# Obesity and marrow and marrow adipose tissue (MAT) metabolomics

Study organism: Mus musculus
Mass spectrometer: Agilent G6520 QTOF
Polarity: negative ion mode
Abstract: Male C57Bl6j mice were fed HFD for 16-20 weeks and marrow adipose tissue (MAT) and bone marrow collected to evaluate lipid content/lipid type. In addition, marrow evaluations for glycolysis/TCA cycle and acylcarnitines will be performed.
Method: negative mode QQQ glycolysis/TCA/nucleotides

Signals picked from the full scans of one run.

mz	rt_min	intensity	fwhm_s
307.078	20.34	4.0e3	8
366.995	20.34	2.8e3	7
731.321	20.34	2.3e3	9
447.275	20.39	2.6e3	9
696.774	20.40	3.4e3	11
258.992	20.40	3.2e3	7
411.075	20.42	1.7e3	7
293.997	20.45	2.5e3	21
286.931	20.49	5.9e3	14
270.960	20.49	2.9e3	14
147.029	20.52	4.9e3	12
372.971	20.52	3.1e3	10
288.928	20.52	2.3e3	12
213.002	20.54	6.6e3	11
427.012	20.54	4.9e3	10
87.009	20.54	3.8e3	13
458.958	20.54	2.5e3	10
480.941	20.54	2.0e3	10
464.967	20.55	2.7e3	10
310.977	20.55	2.1e3	13
302.909	20.55	1.6e3	15
228.975	20.57	4.7e3	12
250.973	20.57	3.3e3	13
206.967	20.67	2.7e3	7
59.014	20.67	2.5e3	7
222.941	20.67	1.8e3	8
407.280	20.68	1.7e3	35
337.143	20.73	2.9e3	8
247.041	20.73	1.6e3	5
329.038	20.83	5.4e3	7
335.047	20.83	1.6e3	7
313.062	20.85	5.6e3	8
351.019	20.85	2.6e3	8
989.595	20.97	1.7e3	17
141.016	20.98	1.7e3	48
433.296	21.05	1.6e3	157
402.994	21.15	1.9e3	9
321.147	21.17	2.9e3	14
325.019	21.35	2.6e3	54
233.924	21.40	2.3e3	53
210.931	21.50	2.7e3	59
448.004	21.51	1.9e3	10
234.922	21.55	2.3e3	48
463.980	21.55	1.6e3	11
487.284	21.58	3.9e3	96
247.041	21.58	2.7e3	73
320.064	21.63	3.1e3	8
302.052	21.65	2.8e3	8
310.902	21.65	2.3e3	47
291.084	21.66	4.3e3	7
364.889	21.68	2.5e3	45
292.892	21.70	2.7e3	46
258.921	21.70	1.7e3	55
336.898	21.71	1.7e3	43
489.279	21.73	2.5e3	92
256.237	21.73	2.0e3	67
208.934	21.75	5.3e3	62
288.909	21.75	3.5e3	56
461.270	21.78	3.1e3	151
160.842	21.80	4.2e3	44
162.839	21.81	4.0e3	43
154.946	21.88	3.7e3	76
197.808	21.91	3.3e3	23
345.006	21.93	4.3e3	11
195.810	21.93	2.6e3	30
207.070	22.16	2.8e3	39
1001.799	22.26	3.4e3	9
1080.314	22.26	2.9e3	5
1122.503	22.26	2.2e3	10
968.594	22.26	2.1e3	12
806.822	22.38	2.1e3	11
442.018	22.38	2.1e3	10
291.085	22.77	1.8e3	4
256.237	22.89	1.6e3	51
335.047	23.52	3.0e3	9
329.037	23.57	5.5e3	9
292.086	23.59	6.6e3	10
605.156	23.59	1.8e3	10
351.021	23.60	3.3e3	10
255.233	23.90	6.6e3	13
303.233	23.90	3.6e3	13
128.035	23.92	4.7e3	13
279.233	23.92	2.8e3	13
175.043	23.92	2.4e3	26
364.889	23.92	2.0e3	26
210.931	23.92	1.9e3	63
461.268	23.93	1.6e3	14
283.264	23.95	5.1e3	14
281.248	23.95	3.2e3	13
310.902	23.95	1.9e3	28
487.282	23.95	1.9e3	15
288.909	24.00	3.1e3	37
191.020	24.12	4.0e3	7
313.063	24.12	3.4e3	6
329.038	24.12	1.8e3	5
233.924	24.18	1.8e3	73
191.018	24.27	2.5e3	8
283.264	24.35	4.2e3	7
281.248	24.35	2.5e3	8
255.232	24.37	5.0e3	7
303.232	24.37	2.1e3	7
191.019	24.47	2.6e3	6
303.233	24.52	2.0e3	4
59.014	24.56	2.5e3	4
59.013	24.65	1.9e3	4
283.264	24.68	3.8e3	5
191.019	24.73	2.5e3	4
59.014	24.81	2.0e3	9
59.014	25.26	2.8e3	8
59.014	25.84	1.8e3	8
191.020	25.91	1.7e3	7
59.013	26.09	2.3e3	8
292.892	26.17	2.9e3	96
286.912	26.21	6.6e3	44
336.898	26.21	2.9e3	41
310.901	26.21	2.1e3	43
396.865	26.21	1.7e3	68
234.922	26.32	2.1e3	47
59.013	26.32	1.8e3	4
364.889	26.42	2.5e3	61
258.921	26.49	2.1e3	32
233.924	26.54	1.9e3	49
59.013	26.67	3.0e3	5
1021.357	27.25	3.7e3	11
461.270	27.27	3.5e3	115
227.201	27.27	1.8e3	16
407.280	27.27	1.7e3	72
433.296	27.30	2.4e3	86
253.217	27.30	1.6e3	13
207.069	27.32	4.2e3	47
1157.622	27.32	3.2e3	7
1021.369	27.35	3.1e3	6
311.170	27.40	2.1e3	16
256.237	27.42	2.3e3	15
489.279	27.67	2.3e3	136
487.283	27.68	4.1e3	150
488.283	27.80	1.7e3	122
249.031	27.86	1.9e3	9
233.924	28.21	3.2e3	218
287.912	28.28	1.9e3	212
336.899	28.31	1.9e3	115
154.947	28.33	3.3e3	209
249.031	28.43	2.3e3	15
327.017	28.64	1.6e3	85
325.019	28.76	3.5e3	305
249.031	28.89	2.6e3	8
310.902	28.96	2.5e3	242
268.901	29.17	1.6e3	256
366.886	29.22	1.7e3	171
303.233	29.67	3.7e3	260
292.892	29.67	3.0e3	232
284.268	29.67	2.4e3	143
59.013	29.69	2.2e3	5
279.233	29.80	3.9e3	272
284.268	30.57	2.1e3	181
